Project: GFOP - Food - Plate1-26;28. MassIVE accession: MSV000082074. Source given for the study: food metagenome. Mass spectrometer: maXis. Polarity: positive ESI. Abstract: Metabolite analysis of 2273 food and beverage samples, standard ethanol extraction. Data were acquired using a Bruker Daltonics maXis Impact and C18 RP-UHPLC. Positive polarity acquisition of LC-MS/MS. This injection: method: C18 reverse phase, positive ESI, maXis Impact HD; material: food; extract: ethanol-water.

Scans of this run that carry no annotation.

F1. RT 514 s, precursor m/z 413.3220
86.096:3 124.994:3 163.013:14 181.026:3 184.072:7 198.966:4 216.973:4 317.176:4 319.195:15 320.201:5 335.187:3 337.205:100 338.209:19 355.215:16 356.214:3 413.323:38

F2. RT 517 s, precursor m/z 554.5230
156.136:49 157.141:12 337.207:7 382.368:4 456.447:4 502.333:4 503.332:3 554.525:100

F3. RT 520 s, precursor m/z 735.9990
120.966:51 145.995:5 164.008:96 184.074:22 185.072:7 304.259:6 415.216:6 439.218:8 473.195:6 575.504:93 576.511:24 597.486:100 598.492:33 599.500:42 600.505:5 695.461:71 696.468:23 697.485:6

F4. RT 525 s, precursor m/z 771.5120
170.058:11 184.073:100 198.149:7 263.237:20 265.252:7 337.274:16 338.274:7 340.284:9 502.324:17 575.503:14 576.508:9 599.504:99 600.510:26 601.516:75 602.525:27 603.523:9 613.476:7 711.435:7

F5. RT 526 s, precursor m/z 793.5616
146.981:12 184.073:100 185.069:4 195.004:11 502.333:4 575.504:10 599.496:7 621.483:10 745.477:9 782.564:17 783.583:8

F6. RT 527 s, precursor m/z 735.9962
120.965:36 164.008:100 165.008:4 184.072:13 304.262:5 306.277:10 433.231:7 439.223:7 575.504:74 576.507:22 596.206:4 597.486:69 598.490:24 599.505:22 600.505:4 615.505:4 695.464:53 696.465:12

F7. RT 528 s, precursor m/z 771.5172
123.113:6 170.057:9 184.074:100 185.077:13 263.233:9 306.279:6 337.274:8 449.201:6 502.323:12 575.506:15 576.509:7 599.502:54 600.506:23 601.517:39 602.524:15 711.415:7 768.546:8 769.559:6

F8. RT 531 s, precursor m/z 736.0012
109.099:5 120.965:33 145.995:7 164.008:100 184.073:14 185.078:6 306.277:8 415.223:6 433.229:6 439.224:8 575.503:81 576.507:30 597.485:91 598.490:28 599.498:17 600.508:6 695.466:63 696.471:15

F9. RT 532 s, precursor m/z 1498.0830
184.073:70 185.076:4 782.569:100 783.573:47 784.576:12 785.579:2

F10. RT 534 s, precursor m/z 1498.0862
184.073:69 185.076:4 782.570:100 783.574:47 784.577:12

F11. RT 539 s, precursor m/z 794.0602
86.098:3 146.982:13 184.074:100 185.069:4 337.277:6 505.350:3 599.511:5 621.485:8 622.486:3 745.475:5 778.526:3 782.570:8 783.586:4 784.566:2

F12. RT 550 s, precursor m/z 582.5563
127.111:3 170.148:4 184.169:41 185.173:7 200.167:7 382.360:2 580.537:2 582.557:100

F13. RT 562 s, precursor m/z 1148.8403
146.981:7 184.073:100 185.076:6 575.507:4 597.485:9 598.491:3 721.477:15 722.480:7 758.571:52 759.574:22 760.583:6 780.553:73 781.554:25 782.559:6

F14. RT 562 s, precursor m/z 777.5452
86.097:4 146.981:36 164.992:3 184.073:100 185.076:3 465.237:2 502.329:2 575.504:16 576.507:5 597.486:34 598.490:11 721.479:32 722.483:11 723.485:2

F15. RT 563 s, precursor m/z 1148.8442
146.981:6 184.073:100 185.075:5 575.502:4 597.489:10 598.490:3 721.480:17 722.481:5 758.572:46 759.572:21 760.576:7 780.553:68 781.555:25 782.558:8

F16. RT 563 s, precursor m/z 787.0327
125.000:2 184.073:100 185.076:18 186.078:3 478.331:4 502.332:6 503.333:2 575.501:2 783.573:11 784.575:5

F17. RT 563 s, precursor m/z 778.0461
86.097:3 125.000:2 146.981:39 164.992:3 184.073:100 185.075:3 465.238:2 502.328:2 575.505:17 576.508:6 597.487:35 598.490:10 721.479:39 722.482:12 723.485:2

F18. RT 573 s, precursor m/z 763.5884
125.000:2 184.073:100 185.076:26 186.078:11 759.574:3 760.577:14 761.580:3

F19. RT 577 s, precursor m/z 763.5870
124.999:2 184.073:100 185.076:25 186.077:11 759.573:2 760.576:14 761.579:3

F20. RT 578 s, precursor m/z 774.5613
86.097:4 125.001:2 146.981:30 164.991:2 184.073:100 185.076:9 263.235:2 465.244:3 478.332:5 502.333:5 575.503:14 597.487:26 721.477:19 756.556:8 757.551:5 771.582:2

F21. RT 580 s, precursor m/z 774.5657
86.098:4 125.000:3 146.982:37 164.991:3 184.073:100 185.076:11 465.241:3 478.328:3 502.333:5 575.506:12 597.488:34 721.479:29 756.554:6 757.560:4 771.568:2

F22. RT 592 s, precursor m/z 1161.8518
146.982:9 184.073:100 185.077:5 502.326:4 597.486:5 721.476:13 722.481:6 747.496:4 758.572:34 759.569:12 760.575:3 780.551:51 781.558:23 782.558:8 784.587:12 785.589:7 806.568:20 807.573:11

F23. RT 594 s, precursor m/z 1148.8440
146.982:8 184.073:100 185.075:5 575.503:3 597.490:9 598.492:2 721.480:17 722.482:7 758.569:52 759.572:26 760.578:7 780.553:69 781.555:30 782.559:8

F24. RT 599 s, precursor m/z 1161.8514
146.982:5 184.073:100 185.075:5 597.484:7 623.502:5 721.482:11 722.488:5 747.494:6 758.572:28 759.572:18 760.576:5 780.553:47 781.559:20 782.561:5 784.587:16 785.589:7 806.568:23 807.568:10

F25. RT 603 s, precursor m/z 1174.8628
146.981:9 184.073:100 185.077:6 597.486:5 623.499:7 721.481:6 747.494:11 748.508:5 758.572:18 759.572:8 780.552:27 781.556:11 784.586:32 785.586:15 786.586:4 806.568:41 807.567:22 808.576:5

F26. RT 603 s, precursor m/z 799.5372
86.097:5 146.982:7 184.073:100 185.079:6 478.330:12 479.326:7 502.328:35 503.334:12 504.342:25 505.353:5 575.507:8 601.519:9 602.529:6 623.503:8 737.446:4 747.492:6 784.595:5 785.588:5

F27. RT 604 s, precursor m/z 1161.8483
146.982:10 184.072:100 185.075:4 575.502:3 597.489:8 623.500:3 721.476:9 747.497:5 758.568:30 759.569:12 760.572:4 780.550:44 781.553:18 782.562:5 784.588:14 785.589:6 806.564:18 807.570:8

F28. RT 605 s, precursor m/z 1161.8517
146.981:5 184.073:100 185.075:6 597.487:7 721.478:16 722.493:4 747.494:6 758.570:34 759.576:15 760.576:6 780.551:53 781.557:20 782.559:7 784.587:14 785.584:8 806.567:25 807.574:12 808.577:3

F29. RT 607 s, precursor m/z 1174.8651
146.982:9 184.073:100 185.074:7 623.503:6 721.471:7 747.499:12 748.492:5 758.568:20 759.572:9 780.549:28 781.556:12 782.559:5 784.586:35 785.588:19 786.587:5 806.572:51 807.570:23 808.574:7

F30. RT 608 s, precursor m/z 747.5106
123.118:4 148.998:18 184.074:100 185.076:7 239.240:4 263.239:6 313.273:9 337.274:4 575.504:86 576.508:34 577.510:8 599.502:6 600.499:4 603.533:7 621.484:13 622.495:8 744.554:9 745.570:5

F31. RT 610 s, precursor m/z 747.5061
123.117:4 148.997:21 184.072:92 185.074:5 239.239:6 263.236:5 313.275:13 575.504:100 576.508:44 577.509:10 599.503:6 600.509:5 603.529:5 621.486:19 622.491:7 744.557:7 745.567:5 747.496:23

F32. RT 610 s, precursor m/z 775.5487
86.095:7 115.073:6 117.091:6 146.981:75 164.990:5 175.131:4 184.073:100 186.125:5 447.294:11 465.244:8 575.504:36 576.505:6 597.488:67 598.493:7 621.425:4 679.464:6 721.475:63 722.473:7

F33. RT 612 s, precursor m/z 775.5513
86.098:7 95.085:4 146.981:76 164.991:6 175.138:3 184.073:100 185.078:3 441.243:3 447.292:5 502.331:3 505.337:4 575.502:32 576.499:4 597.485:58 598.487:9 679.457:3 721.481:58 722.482:7

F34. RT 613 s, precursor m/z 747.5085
95.085:4 109.102:4 148.998:27 184.073:67 185.076:4 239.237:5 263.235:6 313.274:6 337.277:6 467.261:4 575.505:100 576.507:41 577.515:8 599.507:10 621.483:18 622.487:11 744.554:7 745.572:4

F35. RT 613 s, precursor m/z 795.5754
125.001:3 146.981:14 184.073:100 185.075:6 502.331:11 503.336:3 504.345:5 575.506:5 597.482:4 601.515:10 623.502:9 624.495:4 747.491:8 748.502:5 780.552:4 784.585:12 785.591:7 793.483:3

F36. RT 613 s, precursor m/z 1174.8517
146.983:7 184.073:100 185.076:6 623.503:8 721.479:8 747.497:10 748.489:6 758.568:21 759.573:8 780.555:26 781.555:12 782.550:4 784.589:30 785.588:17 786.596:5 806.569:52 807.574:24 808.572:5

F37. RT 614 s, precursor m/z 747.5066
95.086:4 121.101:3 148.997:29 184.073:50 239.236:7 263.237:7 313.279:6 337.275:8 338.277:4 467.256:4 575.504:100 576.507:45 577.510:10 599.504:8 600.513:4 621.490:17 622.490:11 744.560:6

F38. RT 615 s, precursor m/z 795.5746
86.098:5 146.979:11 184.073:100 185.077:5 478.334:3 502.328:12 503.332:5 504.342:8 575.510:3 576.507:3 601.520:7 623.503:11 624.512:4 747.495:10 748.497:5 784.583:15 785.587:8 786.585:3

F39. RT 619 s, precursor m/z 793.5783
108.085:10 117.090:6 146.980:12 157.123:5 175.135:8 184.073:100 185.077:9 186.078:3 233.180:6 575.500:4 601.516:6 602.525:4 623.497:9 747.500:6 748.495:6 780.551:4 784.588:9 785.582:4

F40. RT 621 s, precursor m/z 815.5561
184.072:62 363.983:3 445.258:4 502.330:29 503.329:8 504.341:27 505.342:9 520.243:3 522.248:7 601.523:11 602.518:3 679.461:3 813.454:3 813.550:4 815.559:100

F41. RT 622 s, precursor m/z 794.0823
108.086:10 115.076:4 117.090:6 137.105:4 146.979:8 157.122:9 175.134:9 184.072:100 185.077:8 233.175:6 502.324:4 575.509:6 601.522:6 623.504:9 747.489:14 748.503:4 784.582:9 791.475:4

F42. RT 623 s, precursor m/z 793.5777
108.087:4 117.091:9 146.982:14 175.135:4 184.073:100 185.075:5 186.081:4 233.176:5 502.333:4 575.504:5 601.518:5 623.501:13 624.505:4 747.494:13 748.481:4 780.549:4 784.581:14 785.582:9

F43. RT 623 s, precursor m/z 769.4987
125.000:4 146.976:4 184.072:89 185.074:4 195.002:100 196.003:7 337.158:3 337.263:4 575.503:23 576.508:5 597.486:13 598.488:7 599.500:24 600.511:7 601.519:8 769.501:28

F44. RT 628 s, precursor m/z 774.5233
87.045:13 146.982:15 157.122:6 184.073:100 185.074:9 417.247:7 475.283:9 502.333:5 510.215:6 533.333:8 575.508:7 577.524:7 591.375:6 597.486:16 600.510:10 601.512:8 721.483:13 765.498:5

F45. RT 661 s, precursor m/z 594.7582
108.087:5 121.100:9 124.088:5 135.118:7 149.134:5 239.232:8 257.250:5 265.253:12 310.312:14 313.275:96 314.278:14 315.280:5 327.334:6 339.229:5 339.289:100 340.292:23 577.521:44 578.514:9

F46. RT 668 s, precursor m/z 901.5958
99.081:3 200.116:3 417.250:3 533.338:5 577.529:3 601.521:3 649.423:3 707.457:5 765.492:3 823.546:3 899.125:5 901.599:100

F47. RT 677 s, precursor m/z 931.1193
87.045:4 335.223:3 533.329:6 575.508:4 577.527:5 578.519:4 591.374:4 599.499:3 601.513:3 603.532:6 604.525:4 649.420:3 653.479:5 707.457:4 823.543:3 928.136:4 928.649:4 931.117:100

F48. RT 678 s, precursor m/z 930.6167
87.045:4 157.121:3 206.140:3 335.220:4 475.290:4 533.323:2 575.501:4 577.515:4 578.518:3 591.371:3 603.535:6 649.412:3 653.474:3 707.454:3 765.492:3 823.538:2 928.135:2 930.617:100

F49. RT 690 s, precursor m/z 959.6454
475.287:3 533.329:3 591.372:3 707.451:5 737.487:3 765.512:4 959.640:100

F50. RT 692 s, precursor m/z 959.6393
533.331:5 603.541:5 649.417:5 707.444:5 957.661:4 959.636:100

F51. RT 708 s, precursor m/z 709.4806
148.996:38 439.205:10 495.268:69 496.268:19 551.329:90 552.334:36 553.330:8 561.489:11 583.470:22 584.470:12 587.504:7 607.392:100 608.397:49 609.396:15 663.455:93 664.458:43 665.463:13 709.480:25

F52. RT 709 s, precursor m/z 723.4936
148.996:62 439.205:7 495.267:43 496.270:14 551.329:51 552.334:18 575.507:18 576.507:9 597.486:37 598.491:15 599.500:8 607.392:60 608.396:24 663.454:43 664.459:19 685.437:100 686.439:30 723.495:52

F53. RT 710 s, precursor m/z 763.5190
59.064:2 98.071:3 101.071:100 102.073:4 164.006:2 184.074:11 185.078:3 551.335:3 575.503:14 576.505:8 577.510:3 607.387:3

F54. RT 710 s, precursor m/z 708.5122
148.998:13 439.203:10 467.250:2 495.268:71 496.269:21 497.270:4 551.328:87 552.334:30 553.337:6 561.488:5 583.470:6 584.479:3 607.391:100 608.396:40 609.398:7 663.454:74 664.458:39 665.463:7

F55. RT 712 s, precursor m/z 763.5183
101.033:3 101.071:100 102.073:5 164.008:4 184.072:27 185.076:10 186.076:4 263.231:3 313.270:3 337.273:4 575.504:61 576.508:28 577.509:5 603.533:3 607.393:3 625.518:4 723.490:4 760.573:4

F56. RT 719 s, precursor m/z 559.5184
557.453:2 559.518:100

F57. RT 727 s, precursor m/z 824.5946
123.090:9 124.087:100 125.080:22 575.433:5 575.506:83 576.507:36 577.509:8

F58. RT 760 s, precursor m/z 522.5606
521.302:5 522.562:100

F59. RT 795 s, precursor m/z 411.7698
86.097:10 125.001:14 163.015:10 172.952:5 180.960:5 184.072:8 216.979:6 224.940:5 310.849:6 319.193:23 321.209:6 337.203:100 338.210:24 339.217:33 340.223:11 355.214:23 357.232:13 358.233:5
